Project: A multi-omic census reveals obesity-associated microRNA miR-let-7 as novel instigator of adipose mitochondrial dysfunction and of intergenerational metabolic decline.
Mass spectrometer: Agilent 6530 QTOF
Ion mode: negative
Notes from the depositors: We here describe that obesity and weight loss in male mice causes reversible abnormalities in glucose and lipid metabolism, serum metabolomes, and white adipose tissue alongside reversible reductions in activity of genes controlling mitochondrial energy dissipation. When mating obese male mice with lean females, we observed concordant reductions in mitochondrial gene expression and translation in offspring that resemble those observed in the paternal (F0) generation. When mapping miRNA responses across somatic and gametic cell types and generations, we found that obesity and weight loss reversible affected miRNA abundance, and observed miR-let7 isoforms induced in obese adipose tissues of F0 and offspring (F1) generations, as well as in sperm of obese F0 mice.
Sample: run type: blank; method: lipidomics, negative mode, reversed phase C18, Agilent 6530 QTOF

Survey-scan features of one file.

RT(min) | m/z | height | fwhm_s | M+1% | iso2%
9.72 | 770.990 | 9.9e2 | 33 | - | -
9.72 | 381.229 | 9.7e2 | 31 | - | -
9.73 | 301.011 | 1.2e3 | 5 | - | -
9.73 | 806.995 | 1.2e3 | 28 | - | -
9.74 | 234.977 | 1.5e3 | 6 | - | -
9.74 | 383.013 | 1.2e3 | 30 | - | -
9.74 | 292.017 | 1.1e3 | 4 | - | -
9.74 | 195.995 | 9.5e2 | 10 | - | -
9.75 | 225.996 | 1.3e3 | 12 | - | -
9.75 | 198.975 | 1.3e3 | 11 | - | -
9.75 | 423.127 | 1.3e3 | 8 | - | -
9.75 | 553.024 | 1.0e3 | 31 | - | -
9.75 | 381.166 | 9.4e2 | 2 | - | -
9.75 | 622.005 | 9.1e2 | 43 | - | -
9.75 | 875.001 | 9.1e2 | 15 | - | -
9.76 | 128.035 | 9.6e2 | 11 | - | -
9.77 | 238.999 | 1.5e3 | 18 | - | -
9.77 | 602.977 | 1.4e3 | 78 | - | -
9.77 | 284.991 | 1.2e3 | 5 | - | -
9.77 | 417.321 | 9.1e2 | 5 | - | -
9.78 | 750.733 | 1.7e3 | 9 | 49 | -
9.78 | 171.103 | 1.3e3 | 5 | - | -
9.78 | 303.001 | 1.2e3 | 27 | - | -
9.78 | 811.753 | 1.2e3 | 7 | 67 | -
9.78 | 396.986 | 1.0e3 | 20 | - | -
9.78 | 373.203 | 9.6e2 | 5 | - | -
9.78 | 142.119 | 9.6e2 | 5 | - | -
9.78 | 385.004 | 9.1e2 | 6 | - | -
9.80 | 864.727 | 1.3e3 | 8 | - | -
9.80 | 216.937 | 9.9e2 | 4 | - | -
9.80 | 836.767 | 9.1e2 | 7 | - | -
9.80 | 157.123 | 1.5e3 | 33 | - | -
9.80 | 864.739 | 1.3e3 | 4 | - | -
9.80 | 195.084 | 1.3e3 | 4 | - | -
9.80 | 159.110 | 1.2e3 | 8 | - | -
9.80 | 325.185 | 1.0e3 | 41 | - | -
9.80 | 786.710 | 9.6e2 | 7 | - | -
9.80 | 704.002 | 9.6e2 | 4 | - | -
9.81 | 415.312 | 1.2e3 | 3 | - | -
9.81 | 403.116 | 1.2e3 | 3 | - | -
9.81 | 294.961 | 1.1e3 | 5 | - | -
9.81 | 472.008 | 1.1e3 | 10 | - | -
9.81 | 182.994 | 9.7e2 | 7 | - | -
9.82 | 240.098 | 1.4e3 | 28 | - | -
9.82 | 352.213 | 1.2e3 | 20 | - | -
9.82 | 663.012 | 1.1e3 | 16 | - | -
9.83 | 337.232 | 1.4e3 | 9 | - | -
9.83 | 192.961 | 1.3e3 | 17 | - | -
9.83 | 202.032 | 1.3e3 | 7 | - | -
9.84 | 581.028 | 1.4e3 | 4 | - | -
9.84 | 364.977 | 1.3e3 | 14 | - | -
9.84 | 783.023 | 1.2e3 | 36 | - | -
9.84 | 242.068 | 1.0e3 | 5 | - | -
9.84 | 480.979 | 9.1e2 | 20 | - | -
9.84 | 390.003 | 1.3e3 | 6 | - | -
9.85 | 299.146 | 1.3e3 | 7 | - | -
9.86 | 531.468 | 1.5e3 | 27 | - | -
9.86 | 745.010 | 1.2e3 | 8 | - | -
9.86 | 635.027 | 9.3e2 | 4 | - | -
9.86 | 865.015 | 9.1e2 | 17 | - | -
9.87 | 375.179 | 1.3e3 | 14 | - | -
9.87 | 465.017 | 1.1e3 | 5 | - | -
9.87 | 826.995 | 1.1e3 | 3 | - | -
9.88 | 179.058 | 1.6e3 | 27 | - | -
9.88 | 284.267 | 1.1e3 | 15 | - | -
9.88 | 793.003 | 9.7e2 | 13 | - | -
9.89 | 155.028 | 1.6e3 | 19 | - | -
9.89 | 605.002 | 1.5e3 | 55 | - | -
9.89 | 467.302 | 9.5e2 | 4 | - | -
9.89 | 483.140 | 9.3e2 | 18 | - | -
9.89 | 776.614 | 9.5e2 | 18 | - | -
9.90 | 403.120 | 1.4e3 | 13 | - | -
9.90 | 138.021 | 1.0e3 | 13 | - | -
9.91 | 958.970 | 1.1e3 | 31 | - | -
9.91 | 663.024 | 1.0e3 | 4 | - | -
9.91 | 274.969 | 1.0e3 | 5 | - | -
9.92 | 226.980 | 1.2e3 | 7 | - | -
9.92 | 142.119 | 1.1e3 | 8 | - | -
9.92 | 581.020 | 1.1e3 | 9 | - | -
9.92 | 316.981 | 9.6e2 | 12 | - | -
9.92 | 635.017 | 9.1e2 | 14 | - | -
9.93 | 225.998 | 1.2e3 | 19 | - | -
9.93 | 157.084 | 1.2e3 | 9 | - | -
9.93 | 308.001 | 1.1e3 | 30 | - | -
9.94 | 195.994 | 9.6e2 | 10 | - | -
9.94 | 253.033 | 1.6e3 | 4 | - | -
9.94 | 221.003 | 1.4e3 | 6 | - | -
9.94 | 159.110 | 1.1e3 | 3 | - | -
9.94 | 269.241 | 1.1e3 | 8 | - | -
9.95 | 415.306 | 1.4e3 | 50 | - | -
9.95 | 745.000 | 1.1e3 | 5 | - | -
9.96 | 401.137 | 1.3e3 | 26 | - | -
9.96 | 456.023 | 1.0e3 | 8 | - | -
9.96 | 504.132 | 1.0e3 | 3 | - | -
9.96 | 180.974 | 9.3e2 | 27 | - | -
9.97 | 309.174 | 1.7e3 | 11 | - | -
9.97 | 130.945 | 1.3e3 | 54 | - | -
9.97 | 813.006 | 9.3e2 | 39 | - | -
9.97 | 472.003 | 9.3e2 | 10 | - | -
9.98 | 471.025 | 1.4e3 | 13 | - | -
9.98 | 146.969 | 1.2e3 | 2 | - | -
9.98 | 311.169 | 1.2e3 | 7 | - | -
9.98 | 381.165 | 1.0e3 | 4 | - | -
9.98 | 469.208 | 1.0e3 | 3 | - | -
9.98 | 161.045 | 9.4e2 | 17 | - | -
9.99 | 301.008 | 1.6e3 | 69 | - | -
9.99 | 390.000 | 1.3e3 | 5 | - | -
9.99 | 134.046 | 1.2e3 | 19 | - | -
9.99 | 772.992 | 1.0e3 | 5 | - | -
9.99 | 378.101 | 9.3e2 | 5 | - | -
10.00 | 277.184 | 1.8e3 | 19 | - | -
10.00 | 182.993 | 1.2e3 | 11 | - | -
10.00 | 171.135 | 9.6e2 | 10 | - | -
10.00 | 643.219 | 9.3e2 | 30 | - | -
10.01 | 389.031 | 1.6e3 | 11 | - | -
10.01 | 356.966 | 1.5e3 | 76 | - | -
10.01 | 240.098 | 1.4e3 | 25 | - | -
10.01 | 605.007 | 1.4e3 | 5 | - | -
10.02 | 269.244 | 1.3e3 | 4 | - | -
10.02 | 780.740 | 1.1e3 | 9 | - | -
10.02 | 465.018 | 1.0e3 | 5 | - | -
10.03 | 520.967 | 1.6e3 | 21 | - | -
10.03 | 181.071 | 1.2e3 | 16 | - | -
10.03 | 824.766 | 9.2e2 | 7 | - | -
10.04 | 134.050 | 1.1e3 | 10 | - | -
10.04 | 102.934 | 1.0e3 | 6 | - | -
10.04 | 146.973 | 1.0e3 | 14 | - | -
10.04 | 225.017 | 1.8e3 | 4 | - | -
10.04 | 307.029 | 1.5e3 | 14 | - | -
10.04 | 581.031 | 1.3e3 | 14 | - | -
10.04 | 142.117 | 1.2e3 | 8 | - | -
10.04 | 489.284 | 1.2e3 | 20 | - | -
10.05 | 531.468 | 1.4e3 | 25 | - | -
10.05 | 472.008 | 1.0e3 | 8 | - | -
10.05 | 949.004 | 9.5e2 | 62 | - | -
10.06 | 423.130 | 1.4e3 | 8 | - | -
10.06 | 455.109 | 1.2e3 | 2 | - | -
10.06 | 711.008 | 9.6e2 | 24 | - | -
10.06 | 629.011 | 9.2e2 | 23 | - | -
10.06 | 456.020 | 9.2e2 | 6 | - | -
10.07 | 219.009 | 1.5e3 | 4 | - | -
10.07 | 203.032 | 1.5e3 | 3 | - | -
10.07 | 389.025 | 1.3e3 | 20 | - | -
10.07 | 269.242 | 1.3e3 | 10 | - | -
10.07 | 547.014 | 1.0e3 | 19 | - | -
10.07 | 156.031 | 9.0e2 | 4 | - | -
10.08 | 253.036 | 1.5e3 | 3 | - | -
10.08 | 158.939 | 1.1e3 | 6 | - | -
10.08 | 157.088 | 9.8e2 | 6 | - | -
10.08 | 704.006 | 9.3e2 | 7 | - | -
10.09 | 374.019 | 9.2e2 | 6 | - | -
10.09 | 1062.004 | 9.8e2 | 7 | - | -
10.10 | 171.101 | 1.4e3 | 4 | - | -
10.10 | 303.002 | 1.2e3 | 25 | - | -
10.10 | 255.014 | 1.1e3 | 11 | - | -
10.12 | 465.012 | 1.1e3 | 17 | - | -
10.13 | 219.005 | 1.4e3 | 11 | - | -
10.13 | 157.126 | 1.2e3 | 5 | - | -
10.13 | 241.217 | 1.2e3 | 27 | - | -
10.13 | 656.888 | 9.5e2 | 34 | - | -
10.13 | 221.000 | 1.8e3 | 55 | - | -
10.13 | 375.176 | 1.5e3 | 15 | - | -
10.13 | 766.983 | 1.2e3 | 45 | - | -
10.13 | 622.010 | 1.0e3 | 6 | - | -
10.14 | 225.019 | 1.7e3 | 5 | - | -
10.14 | 499.172 | 1.4e3 | 22 | - | -
10.14 | 337.233 | 1.4e3 | 29 | - | -
10.14 | 663.015 | 1.1e3 | 10 | - | -
10.14 | 382.133 | 9.6e2 | 10 | - | -
10.14 | 483.136 | 9.0e2 | 3 | - | -
10.15 | 684.974 | 1.5e3 | 3 | - | -
10.15 | 396.990 | 1.1e3 | 13 | - | -
10.15 | 379.089 | 1.0e3 | 13 | - | -
10.15 | 629.019 | 9.2e2 | 7 | - | -
10.16 | 466.310 | 1.3e3 | 9 | - | -
10.16 | 192.959 | 1.1e3 | 16 | - | -
10.16 | 915.010 | 1.1e3 | 47 | - | -
10.16 | 471.020 | 1.1e3 | 4 | - | -
10.16 | 363.253 | 1.0e3 | 6 | - | -
10.16 | 793.002 | 1.0e3 | 13 | - | -
10.17 | 138.022 | 9.9e2 | 10 | - | -
10.18 | 198.977 | 1.4e3 | 25 | - | -
10.18 | 478.990 | 1.7e3 | 39 | - | -
10.18 | 155.029 | 1.5e3 | 5 | - | -
10.18 | 827.001 | 1.1e3 | 25 | - | -
10.19 | 777.009 | 1.5e3 | 145 | - | -
10.19 | 225.998 | 1.3e3 | 5 | - | -
10.19 | 958.974 | 1.1e3 | 34 | - | -
10.19 | 493.022 | 9.7e2 | 27 | - | -
10.19 | 908.994 | 9.3e2 | 8 | - | -
10.20 | 605.005 | 1.7e3 | 6 | - | -
10.20 | 367.003 | 1.6e3 | 28 | - | -
10.20 | 772.998 | 1.3e3 | 54 | - | -
10.20 | 389.023 | 1.3e3 | 5 | - | -
10.20 | 635.027 | 1.0e3 | 14 | - | -
10.21 | 234.977 | 1.4e3 | 26 | - | -
10.21 | 611.017 | 1.1e3 | 6 | - | -
10.21 | 195.992 | 1.1e3 | 16 | - | -
10.23 | 219.006 | 1.3e3 | 4 | - | -
10.23 | 142.119 | 1.1e3 | 4 | - | -
